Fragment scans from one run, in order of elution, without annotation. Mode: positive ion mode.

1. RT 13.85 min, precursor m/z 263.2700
mass/charge Abundance
132.110     100
245.141     19
146.141     2
221.161     2
227.134     2
203.185     2

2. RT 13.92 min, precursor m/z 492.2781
mass/charge Abundance
474.400     100
475.264     67
270.232     31
457.268     27
432.344     25
362.187     24
473.349     24
434.319     20
123.046     19
157.032     17
483.795     16
111.141     12
429.266     11
113.002     11

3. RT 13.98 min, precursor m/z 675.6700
mass/charge Abundance
184.073     100
185.077     30
186.077     13
338.341     7
321.315     3
125.000     2

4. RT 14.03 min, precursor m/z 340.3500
mass/charge Abundance
323.344     100
305.314     52
322.352     15
304.336     5
303.359     4
227.245     3
270.239     2
213.171     2
242.247     2

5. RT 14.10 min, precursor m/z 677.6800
mass/charge Abundance
339.347     100
338.383     51
340.361     45
659.512     34
184.044     29
547.393     23
617.394     16
660.445     13
619.432     11
489.346     8
563.346     7
589.397     7
603.398     6
577.425     6

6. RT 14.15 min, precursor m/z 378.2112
mass/charge Abundance
361.172     100
360.271     83
99.128      49
101.101     41
157.044     37
115.135     35
248.187     26
123.079     25
141.134     23
318.249     21
111.117     18
343.240     15
95.090      15
142.094     14

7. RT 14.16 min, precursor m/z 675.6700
mass/charge Abundance
184.073     100
185.077     25
186.077     13
255.119     7
181.082     4
255.159     4
192.804     4
431.118     4
117.090     4
496.028     3
133.086     3
207.191     3
658.936     3
188.128     3

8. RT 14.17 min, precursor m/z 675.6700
mass/charge Abundance
338.314     100
657.469     75
658.460     58
184.047     36
545.294     34
615.440     31
617.399     21
587.362     16
599.530     13
640.456     12
355.209     12
489.318     11
185.056     11
415.309     11

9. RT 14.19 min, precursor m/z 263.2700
mass/charge Abundance
132.146     100
245.163     23
146.158     2
217.139     2
203.124     2
205.242     2

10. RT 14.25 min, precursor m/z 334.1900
mass/charge Abundance
317.202     100
316.290     61
101.052     35
171.059     31
157.033     28
113.128     26
215.161     20
169.170     20
97.111      19
109.002     19
99.032      18
167.092     18
149.008     17
110.953     14

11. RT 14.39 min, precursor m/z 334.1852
mass/charge Abundance
317.168     100
316.332     84
171.028     33
115.067     32
113.079     30
169.146     27
157.069     22
99.097      20
215.242     19
167.169     18
111.111     18
299.249     17
123.119     13
274.215     12

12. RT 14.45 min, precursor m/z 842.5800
mass/charge Abundance
824.515     100
783.677     63
825.432     50
702.570     38
782.452     36
807.654     35
806.333     26
833.460     25
784.507     23
654.500     19
184.140     18
798.485     18
409.259     18
789.714     18

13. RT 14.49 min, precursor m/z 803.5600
mass/charge Abundance
184.073     100
219.174     59
220.177     44
185.076     10
221.180     9

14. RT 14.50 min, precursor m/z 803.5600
mass/charge Abundance
219.161     100
220.145     75
786.575     62
785.937     31
221.147     18
730.391     16
184.062     7
784.820     6
203.101     6
204.130     5
729.281     4
561.488     4
560.836     3
618.094     3

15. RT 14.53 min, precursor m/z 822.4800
mass/charge Abundance
604.360     100
804.465     20
763.641     7
766.511     6
386.165     6
692.565     5
805.605     5
184.132     4
761.936     4
762.703     4
518.400     3
764.556     3
746.529     3
734.583     3

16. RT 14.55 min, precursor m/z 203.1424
mass/charge Abundance
185.208     100
161.099     62
175.196     60
142.993     51
162.028     38
145.084     18
133.048     16
121.130     15
157.135     15
147.133     14
167.108     7
186.222     5
97.079      4
111.072     4

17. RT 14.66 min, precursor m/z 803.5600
mass/charge Abundance
219.180     100
786.567     70
220.167     68
785.576     20
221.158     19
730.315     14
184.102     4
803.563     4
204.189     3
728.989     3
673.441     3
562.342     3
784.584     3
561.329     2

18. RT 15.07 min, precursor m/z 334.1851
mass/charge Abundance
317.165     100
316.227     52
97.075      33
171.157     31
215.141     29
101.103     27
123.130     25
169.081     22
115.106     21
113.093     20
149.046     19
99.014      18
157.112     15
274.184     15

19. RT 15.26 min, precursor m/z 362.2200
mass/charge Abundance
345.184     100
344.217     42
99.042      21
113.144     18
157.130     15
97.089      15
115.129     12
123.099     9
181.165     8
302.155     8
111.079     8
232.206     8
327.268     7
141.145     6

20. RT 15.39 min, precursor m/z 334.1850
mass/charge Abundance
317.241     100
316.221     75
101.111     36
97.134      33
169.165     31
113.130     26
156.969     25
171.196     23
215.142     22
115.128     20
299.266     20
274.273     15
204.186     14
141.085     13

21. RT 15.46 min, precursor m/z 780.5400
mass/charge Abundance
184.064     100
185.016     21
186.099     8
763.697     3
762.944     3
762.114     2
721.557     2
495.449     2

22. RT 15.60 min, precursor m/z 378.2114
mass/charge Abundance
360.290     100
361.255     87
99.105      69
115.119     53
97.062      44
157.183     41
111.088     39
141.173     34
248.207     31
343.248     30
113.118     28
101.054     26
369.221     26
138.965     16

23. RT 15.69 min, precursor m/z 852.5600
mass/charge Abundance
282.995     100
592.540     36
570.548     36
610.516     9
834.624     5
792.589     3
793.625     3
265.022     3

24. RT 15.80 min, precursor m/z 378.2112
mass/charge Abundance
360.250     100
361.200     89
99.046      60
156.965     41
115.060     40
111.100     35
248.235     32
141.173     29
123.144     25
155.200     21
343.276     20
231.242     20
359.399     18
318.229     16

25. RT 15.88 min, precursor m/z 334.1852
mass/charge Abundance
317.250     100
316.372     78
171.160     36
97.110      33
115.049     27
157.088     25
169.110     24
101.075     21
215.215     16
167.183     15
149.121     15
299.198     10
109.090     10
127.135     9

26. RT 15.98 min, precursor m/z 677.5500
mass/charge Abundance
184.073     100
185.076     29
186.077     12

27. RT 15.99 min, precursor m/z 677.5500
mass/charge Abundance
184.056     100
185.027     33
186.050     14
659.562     12
658.653     4

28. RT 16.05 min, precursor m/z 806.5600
mass/charge Abundance
184.041     100
185.039     16
186.030     3

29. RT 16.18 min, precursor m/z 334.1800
mass/charge Abundance
317.245     100
316.143     48
215.226     26
101.091     22
97.047      21
113.059     19
169.138     17
157.090     17
299.217     13
111.145     13
149.073     12
109.041     12
257.197     12
274.330     11

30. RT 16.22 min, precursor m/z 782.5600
mass/charge Abundance
184.045     100
185.032     19
186.022     4

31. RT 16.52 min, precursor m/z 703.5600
mass/charge Abundance
184.018     100
185.051     25
685.617     13
186.034     8
684.637     6

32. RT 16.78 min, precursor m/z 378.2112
mass/charge Abundance
360.179     100
361.175     76
97.043      36
115.059     35
99.081      34
248.184     31
157.103     29
123.163     24
113.042     24
141.075     21
101.126     20
111.104     19
343.188     17
318.149     16

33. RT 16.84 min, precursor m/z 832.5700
mass/charge Abundance
184.088     100
185.059     23
186.067     7
773.600     7
772.638     3
815.701     2

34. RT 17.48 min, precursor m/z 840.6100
mass/charge Abundance
802.623     100
781.587     60
782.633     52
803.663     24
184.037     21
655.649     10
657.536     7
524.370     4
780.757     4
743.711     2

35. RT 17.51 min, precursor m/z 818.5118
mass/charge Abundance
184.073     100
162.955     23
759.432     11
125.000     4
597.487     3

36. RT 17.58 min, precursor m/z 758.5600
mass/charge Abundance
184.031     100
185.027     19
186.045     4

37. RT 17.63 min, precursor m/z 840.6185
mass/charge Abundance
782.630     100
781.500     82
657.481     10
655.643     7
805.113     2

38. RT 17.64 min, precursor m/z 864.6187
mass/charge Abundance
806.671     100
502.421     32
804.683     30
584.383     7
779.663     7
805.626     6
846.799     6
599.595     3
847.708     3
828.628     2

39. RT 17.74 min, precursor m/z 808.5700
mass/charge Abundance
184.077     100
185.038     17
748.563     12
749.513     3
186.106     2

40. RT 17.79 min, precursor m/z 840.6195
mass/charge Abundance
184.073     100
657.486     49
146.981     19
498.474     5
264.879     5
669.340     5
245.262     5
132.927     4
200.874     4
502.328     4

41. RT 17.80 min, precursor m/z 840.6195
mass/charge Abundance
781.531     100
782.620     29
655.573     12
657.472     11
780.669     9
822.777     9
184.150     6
823.632     5
502.280     4
699.721     4
658.689     3
805.711     3
808.763     2
804.612     2

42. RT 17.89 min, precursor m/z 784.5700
mass/charge Abundance
184.075     100
185.028     17
784.569     4
186.046     3

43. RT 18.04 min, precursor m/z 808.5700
mass/charge Abundance
184.045     100
185.006     19
808.578     7
748.529     3
186.019     3
749.529     2

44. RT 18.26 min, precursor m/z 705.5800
mass/charge Abundance
184.040     100
185.075     26
186.030     10
687.604     10
686.628     7

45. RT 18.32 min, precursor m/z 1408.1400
mass/charge Abundance
704.708     100
703.781     89
887.794     81
886.892     54
888.750     20
705.678     19
886.191     6
718.720     4
717.720     4
686.720     3
685.740     2

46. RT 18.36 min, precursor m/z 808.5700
mass/charge Abundance
184.086     100
185.057     17
186.063     3

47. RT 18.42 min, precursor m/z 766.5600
mass/charge Abundance
184.067     100
185.057     21
525.346     7
186.034     5
524.364     4
526.309     3

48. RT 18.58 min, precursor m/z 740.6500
mass/charge Abundance
184.058     100
185.049     22
722.676     14
186.021     7
740.646     6
711.229     5
710.539     4
599.653     3

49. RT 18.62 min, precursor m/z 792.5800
mass/charge Abundance
184.034     100
733.506     17
185.017     10
525.327     5
609.489     3
524.373     3

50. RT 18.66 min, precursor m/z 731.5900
mass/charge Abundance
184.067     100
185.049     28
713.629     18
186.092     14
682.227     11

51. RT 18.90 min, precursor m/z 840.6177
mass/charge Abundance
782.617     100
655.706     14
780.606     14
781.609     10
502.464     9
699.301     5
584.437     5
804.759     4
712.423     3
478.422     3
504.432     2
575.755     2

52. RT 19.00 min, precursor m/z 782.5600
mass/charge Abundance
723.501     100
722.594     47
184.052     36
599.579     8
598.551     6
721.510     4
597.528     4
526.238     4
724.626     2

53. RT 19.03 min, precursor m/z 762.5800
mass/charge Abundance
184.073     100
186.077     47
185.077     42
187.081     10
125.000     5

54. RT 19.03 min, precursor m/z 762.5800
mass/charge Abundance
184.054     100
186.069     51
185.066     48
187.044     11

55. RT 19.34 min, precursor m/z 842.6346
mass/charge Abundance
659.499     100
184.073     37
146.981     34
637.518     18
783.492     16
513.238     4
455.250     2

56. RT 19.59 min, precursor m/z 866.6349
mass/charge Abundance
808.683     100
806.803     16
807.706     10
528.375     10
610.563     4
478.435     3
601.642     2
831.780     2

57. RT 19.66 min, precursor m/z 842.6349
mass/charge Abundance
783.562     100
784.584     33
782.553     15
184.040     8
659.620     3
550.441     2

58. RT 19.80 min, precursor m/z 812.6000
mass/charge Abundance
184.016     100
185.034     18
812.590     4
753.602     3
752.526     3
186.035     3

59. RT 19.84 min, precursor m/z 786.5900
mass/charge Abundance
184.105     100
786.596     33
743.500     28
185.050     19
186.054     4
367.205     4

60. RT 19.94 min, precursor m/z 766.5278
mass/charge Abundance
184.073     100
625.518     24
341.304     21
146.982     4
125.000     3
131.085     3
95.085      3
328.263     2
109.101     2
706.485     2

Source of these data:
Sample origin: Homo sapiens
MS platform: LTQ Velos ETD
Study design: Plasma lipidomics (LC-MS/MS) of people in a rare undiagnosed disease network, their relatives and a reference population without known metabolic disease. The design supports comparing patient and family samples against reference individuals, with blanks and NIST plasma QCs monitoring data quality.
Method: LC-MS/MS lipidomics positive mode
Material: blood plasma
Clinical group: reference population, no known metabolic disease
Project: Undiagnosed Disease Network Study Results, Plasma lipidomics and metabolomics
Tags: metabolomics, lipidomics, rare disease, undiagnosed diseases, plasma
